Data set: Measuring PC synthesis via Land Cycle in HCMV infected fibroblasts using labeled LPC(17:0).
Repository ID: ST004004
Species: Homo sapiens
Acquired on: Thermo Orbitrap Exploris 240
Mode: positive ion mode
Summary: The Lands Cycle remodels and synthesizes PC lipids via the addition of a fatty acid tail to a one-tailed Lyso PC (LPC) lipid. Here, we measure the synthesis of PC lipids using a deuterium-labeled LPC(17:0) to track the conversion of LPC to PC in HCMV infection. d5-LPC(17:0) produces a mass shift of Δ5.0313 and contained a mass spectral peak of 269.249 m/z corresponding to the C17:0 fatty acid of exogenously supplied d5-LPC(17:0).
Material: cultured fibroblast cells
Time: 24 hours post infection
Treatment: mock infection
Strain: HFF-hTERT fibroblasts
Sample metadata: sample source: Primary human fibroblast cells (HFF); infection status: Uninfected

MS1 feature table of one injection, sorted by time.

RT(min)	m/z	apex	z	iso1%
18.04	660.4890	1.5e5	-	-
18.04	428.1760	9.1e4	-	-
18.04	431.2428	7.7e4	-	-
18.04	970.8781	5.6e4	-	-
18.04	804.5035	5.6e4	-	-
18.06	377.1958	1.3e5	-	-
18.07	479.3196	1.9e5	-	-
18.07	448.2693	1.4e5	-	-
18.07	212.2009	6.4e4	-	-
18.07	763.7278	5.0e4	-	-
18.07	661.3562	4.7e4	-	-
18.07	918.8465	4.5e4	-	-
18.08	562.4100	2.6e5	-	-
18.08	251.1641	1.5e5	-	-
18.10	358.3679	9.9e4	-	-
18.10	506.3110	6.9e4	-	-
18.10	768.7067	6.3e4	-	-
18.10	767.4119	5.9e4	-	-
18.11	878.8160	7.9e4	-	-
18.12	422.2173	1.9e5	-	-
18.12	544.4571	4.8e4	-	-
18.15	258.2701	9.2e4	-	-
18.17	449.2727	4.7e4	-	-
18.18	395.2257	3.3e5	-	-
18.19	579.2715	6.3e4	-	-
18.21	963.9129	4.6e4	-	-
18.23	551.3561	8.3e4	-	-
18.25	503.3559	1.5e5	-	-
18.25	610.4099	1.3e5	-	-
18.25	526.2022	1.2e5	-	-
18.25	463.2802	4.6e4	-	-
18.26	647.2975	4.9e4	-	-
18.28	752.3995	5.0e4	-	-
18.29	572.4882	1.4e5	-	-
18.30	688.1975	5.0e4	-	-
18.33	364.1600	4.8e4	-	-
18.34	675.5077	6.0e4	-	-
18.39	946.8784	5.4e4	-	-
18.41	312.3260	7.6e4	-	-
18.43	380.3522	9.3e4	-	-
18.44	401.1844	6.8e4	-	-
18.45	878.8166	7.2e4	-	-
18.47	741.6791	5.9e4	-	-
18.47	441.3615	4.8e4	-	-
18.48	945.8661	4.7e4	-	-
18.51	482.4284	5.1e4	-	-
18.52	574.3160	6.9e4	-	-
18.54	526.3162	2.3e5	-	-
18.55	536.3369	4.6e4	-	-
18.58	341.3049	5.3e4	-	-
18.59	532.2749	6.8e4	-	-
18.59	700.2515	5.7e4	-	-
18.66	485.2724	2.0e5	1	18
18.66	424.2175	1.7e5	-	-
18.69	904.8313	8.0e4	-	-
18.71	484.3843	1.6e5	-	-
18.73	420.3189	5.8e4	-	-
18.76	282.2790	5.8e4	-	-
18.77	401.1844	5.7e4	-	-
18.78	631.4817	6.1e4	-	-
18.78	626.2329	5.1e4	-	-
18.78	907.2582	4.7e4	-	-
18.84	478.3890	5.9e5	-	-
18.84	461.3090	7.1e4	-	-
18.87	470.3687	7.0e4	-	-
18.88	596.3580	4.8e4	-	-
18.89	904.8308	5.1e4	-	-
18.91	465.2676	4.9e4	-	-
18.92	417.1439	8.1e4	-	-
18.95	401.1845	6.4e4	-	-
18.96	918.8467	5.0e4	-	-
19.06	707.3546	7.0e4	-	-
19.18	616.4627	1.9e5	-	-
19.18	335.2791	7.4e4	-	-
19.18	661.4923	5.7e4	-	-
19.19	516.3318	1.0e5	-	-
19.19	904.8312	6.0e4	-	-
19.19	436.2330	4.8e4	-	-
19.22	536.3370	4.7e4	-	-
19.22	902.7274	4.6e4	-	-
19.28	878.8152	4.5e4	-	-
19.29	904.8302	5.5e4	-	-
19.29	482.4050	4.7e4	-	-
19.33	532.3631	7.1e4	-	-
19.55	904.8315	5.6e4	-	-
19.56	467.1651	9.6e4	1	24
19.56	509.2121	4.7e4	-	-
19.66	474.0711	1.7e5	-	-
19.66	763.7278	5.0e4	-	-
19.67	357.3183	7.3e4	-	-
19.67	988.9226	4.6e4	-	-
19.69	766.5799	5.6e4	-	-
19.70	499.4033	5.5e4	-	-
19.74	580.4054	4.6e4	-	-
19.77	576.4174	4.7e4	-	-
19.78	601.5231	1.3e5	-	-
19.78	713.6479	8.2e4	-	-
19.78	565.4345	5.1e4	-	-
19.81	306.2766	1.4e5	-	-
19.85	835.2376	5.2e4	-	-
